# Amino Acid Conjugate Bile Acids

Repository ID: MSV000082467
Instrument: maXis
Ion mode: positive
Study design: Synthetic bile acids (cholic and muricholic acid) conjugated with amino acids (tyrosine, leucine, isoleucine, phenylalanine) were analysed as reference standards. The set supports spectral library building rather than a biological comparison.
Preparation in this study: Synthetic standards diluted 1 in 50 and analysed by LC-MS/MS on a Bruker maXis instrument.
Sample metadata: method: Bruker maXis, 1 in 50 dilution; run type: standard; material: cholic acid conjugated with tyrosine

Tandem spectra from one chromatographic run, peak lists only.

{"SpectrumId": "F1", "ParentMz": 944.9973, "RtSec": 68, "ms2": [[943.9953,100],[944.7771,5],[944.9897,15],[945.0260,14]]}

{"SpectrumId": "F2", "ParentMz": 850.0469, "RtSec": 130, "ms2": [[435.9653,4],[480.8175,5],[563.9525,4],[807.8431,4],[807.9963,100],[809.0064,19]]}

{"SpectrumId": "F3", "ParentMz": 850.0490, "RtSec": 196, "ms2": [[112.0517,4],[543.9515,3],[808.0031,100],[809.0156,13],[850.0464,12]]}

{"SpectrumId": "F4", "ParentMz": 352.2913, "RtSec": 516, "ms2": [[94.0427,3],[95.0882,2],[96.0825,2],[111.1176,3],[117.0801,3],[125.0019,8],[127.0120,3],[147.0024,3],[163.0690,3],[181.0864,4],[184.0747,100],[185.0777,7],[186.0101,2],[209.0781,3],[223.0955,4],[235.1001,3],[264.2703,66],[265.2736,13]]}

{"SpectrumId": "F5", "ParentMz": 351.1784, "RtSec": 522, "ms2": [[80.0611,5],[81.0699,6],[86.0946,11],[91.0570,6],[98.9865,10],[110.0976,7],[123.1124,6],[125.0003,21],[135.1153,5],[184.0742,100],[185.0726,6],[211.0955,4],[264.2678,17],[265.2746,6]]}

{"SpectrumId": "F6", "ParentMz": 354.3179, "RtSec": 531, "ms2": [[82.0667,4],[94.0676,4],[98.9884,4],[101.0407,5],[104.1120,6],[124.9992,13],[148.0865,4],[157.1035,5],[178.1000,5],[184.0737,100],[185.0731,10],[212.2368,5],[254.1440,6],[264.2700,46],[265.2692,6]]}

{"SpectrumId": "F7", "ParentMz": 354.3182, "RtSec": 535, "ms2": [[82.0677,4],[86.0993,15],[91.0471,6],[98.9830,7],[125.0025,44],[166.0661,4],[173.1011,4],[177.1732,4],[184.0740,100],[264.2699,35],[268.9806,5]]}

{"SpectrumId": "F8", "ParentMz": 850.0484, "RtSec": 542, "ms2": [[137.0619,7],[149.1368,8],[163.0749,8],[184.0714,6],[185.0732,6],[194.1432,8],[196.0057,6],[277.1824,6],[282.2761,10],[291.1659,8],[295.1051,8],[340.8443,6],[414.1855,6],[451.2044,6],[549.9535,6],[684.6461,8],[808.0015,100],[809.0005,11]]}

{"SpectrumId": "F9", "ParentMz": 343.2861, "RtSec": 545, "ms2": [[86.0925,6],[94.0671,9],[95.0518,5],[95.0843,6],[97.1017,9],[121.0981,12],[141.0896,8],[165.0568,6],[183.0616,8],[184.0736,100],[185.0730,14],[201.1618,5],[219.1732,5],[223.0980,6],[245.0657,6],[256.2597,9],[264.2679,43],[265.2712,8]]}

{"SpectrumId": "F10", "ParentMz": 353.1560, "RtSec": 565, "ms2": [[86.0869,6],[98.9831,10],[110.0706,6],[122.1013,6],[125.0020,26],[165.0721,6],[184.0718,100],[185.0755,12],[186.0837,9],[216.0820,7],[235.1340,7],[237.1114,10],[264.2707,15]]}

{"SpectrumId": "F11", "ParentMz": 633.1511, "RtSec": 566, "ms2": [[168.0556,8],[194.0884,6],[224.0687,6],[225.0660,18],[250.2503,6],[286.0096,12],[299.0764,7],[301.0630,9],[302.0681,9],[355.0699,9],[356.0648,16],[357.0662,28],[358.0564,8],[360.0341,9],[361.0311,11],[362.0248,6],[365.1867,6],[633.1515,100]]}

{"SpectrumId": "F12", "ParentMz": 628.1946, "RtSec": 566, "ms2": [[223.0634,80],[225.0433,27],[267.0008,10],[281.0479,13],[285.0131,42],[286.0035,10],[287.0135,8],[297.0769,11],[299.0607,55],[300.0601,19],[355.0709,100],[356.0710,33],[357.0694,11],[359.0284,22],[361.0243,10],[371.0986,28],[373.0804,14],[429.0904,11]]}

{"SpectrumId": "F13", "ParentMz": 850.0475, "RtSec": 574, "ms2": [[137.0570,10],[179.1038,11],[184.0744,17],[198.0753,6],[221.1129,6],[235.1203,6],[249.1856,8],[253.1109,6],[282.2812,6],[319.2236,7],[343.1511,6],[361.1477,6],[383.1586,6],[441.2012,6],[568.9578,6],[666.6443,9],[807.9852,100],[809.0163,13]]}

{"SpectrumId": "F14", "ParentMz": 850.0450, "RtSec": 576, "ms2": [[113.0652,7],[121.0620,6],[137.0602,11],[147.0786,9],[151.0769,15],[184.0791,10],[221.0801,8],[239.1239,7],[253.1320,6],[335.1756,7],[385.1818,6],[390.3199,7],[467.2764,6],[546.5427,6],[666.6304,7],[808.0038,100],[809.0143,23],[850.0457,14]]}

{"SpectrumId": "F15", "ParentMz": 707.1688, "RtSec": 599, "ms2": [[104.1084,3],[184.0733,100],[185.0775,10],[223.0646,11],[225.0428,6],[225.0619,7],[285.0075,4],[299.0667,6],[301.0601,10],[355.0697,7],[356.0752,7],[357.0667,14],[359.0307,8],[360.0311,7],[361.0268,9],[373.1026,3],[374.0896,3],[707.1707,67]]}

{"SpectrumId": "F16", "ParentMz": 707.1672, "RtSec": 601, "ms2": [[167.0543,3],[184.0733,100],[185.0780,8],[223.0600,4],[225.0450,6],[226.0568,3],[239.0957,3],[286.0115,3],[299.0610,10],[300.0627,3],[301.0588,6],[355.0728,8],[356.0686,4],[357.0725,5],[359.0330,5],[360.0252,3],[361.0268,4],[707.1670,30]]}

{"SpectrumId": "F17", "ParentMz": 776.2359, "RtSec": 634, "ms2": [[223.0641,28],[281.0546,20],[285.0095,21],[297.0882,12],[299.0631,44],[300.0612,14],[355.0736,100],[356.0730,20],[357.0689,11],[359.0274,21],[371.1065,47],[372.1066,11],[373.0842,12],[415.0404,13],[429.0903,16],[430.0968,9],[445.1355,14],[693.9988,27]]}

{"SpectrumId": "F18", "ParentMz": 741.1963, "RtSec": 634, "ms2": [[167.0558,52],[168.0543,10],[221.0856,12],[225.0435,16],[239.0987,40],[281.0521,19],[299.0632,100],[300.0616,22],[301.0614,10],[303.0276,9],[344.9829,17],[355.0779,9],[359.0296,40],[360.0276,12],[415.0398,15],[416.0567,8],[419.0016,9],[429.0905,14]]}

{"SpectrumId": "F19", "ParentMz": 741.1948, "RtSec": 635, "ms2": [[149.0427,10],[167.0584,47],[221.0904,10],[225.0443,38],[239.0907,41],[281.0501,30],[299.0616,100],[300.0668,42],[301.0620,23],[341.0206,14],[344.9812,13],[355.0682,16],[359.0301,61],[360.0310,21],[361.0261,15],[415.0392,29],[416.0409,13],[429.0926,16]]}

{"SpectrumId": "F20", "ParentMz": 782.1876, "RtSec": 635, "ms2": [[184.0786,15],[223.0651,13],[225.0589,9],[287.0036,11],[299.0640,12],[300.0586,11],[301.0651,26],[355.0704,21],[356.0684,18],[357.0777,9],[358.0733,16],[359.0254,13],[361.0295,16],[372.1095,10],[373.0946,18],[431.0821,16],[433.0852,12],[782.1883,100]]}

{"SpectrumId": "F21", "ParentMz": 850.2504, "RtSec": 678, "ms2": [[223.0669,10],[281.0505,11],[297.0850,17],[299.0620,23],[355.0740,100],[356.0685,31],[357.0722,11],[358.0734,10],[359.0329,34],[360.0251,13],[371.1032,62],[372.1084,16],[373.0875,16],[429.0865,43],[431.0822,19],[445.1180,23],[446.1279,10],[808.0004,47]]}

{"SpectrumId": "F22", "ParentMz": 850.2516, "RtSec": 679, "ms2": [[167.0537,12],[223.0651,29],[297.0833,22],[299.0659,17],[300.0577,14],[355.0682,92],[356.0688,27],[357.0671,12],[359.0316,32],[371.1010,100],[372.0937,16],[373.0966,18],[415.0367,10],[429.0868,27],[431.0831,11],[445.1200,27],[446.1247,13],[808.0168,46]]}

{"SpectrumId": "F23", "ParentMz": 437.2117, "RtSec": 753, "ms2": [[121.0621,26],[123.0413,52],[137.0582,28],[165.0524,23],[179.0675,25],[181.0824,40],[191.0690,23],[193.0847,100],[195.1005,23],[209.0786,41],[221.1175,31],[223.0936,21],[235.0933,20],[251.1234,41],[255.1257,22],[295.1547,26],[435.2315,29],[435.2719,27]]}

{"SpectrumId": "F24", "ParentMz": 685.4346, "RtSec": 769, "ms2": [[120.0132,8],[123.0426,12],[137.0576,11],[179.0662,6],[181.0829,17],[189.0552,8],[197.0815,23],[214.2596,6],[223.0937,9],[237.1052,6],[251.0933,6],[303.0873,7],[325.1628,6],[385.2038,6],[397.1877,6],[437.1981,6],[630.6271,6],[685.4445,100]]}

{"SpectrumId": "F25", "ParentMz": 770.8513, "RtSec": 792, "ms2": [[158.9635,10],[175.9381,4],[226.9523,100],[227.9547,4],[294.9309,5],[295.1219,3],[302.2100,3],[313.2833,4],[338.2751,3],[362.9283,27],[430.9158,13],[437.1794,3],[437.2153,3],[498.8877,6],[500.8583,3],[566.8875,4]]}

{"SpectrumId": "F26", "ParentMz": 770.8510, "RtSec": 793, "ms2": [[90.9795,3],[133.0866,3],[137.0842,3],[178.0388,3],[226.9506,100],[227.9608,3],[284.1509,2],[294.9369,6],[362.9243,30],[363.9266,3],[383.1075,3],[430.9166,18],[498.9015,6]]}
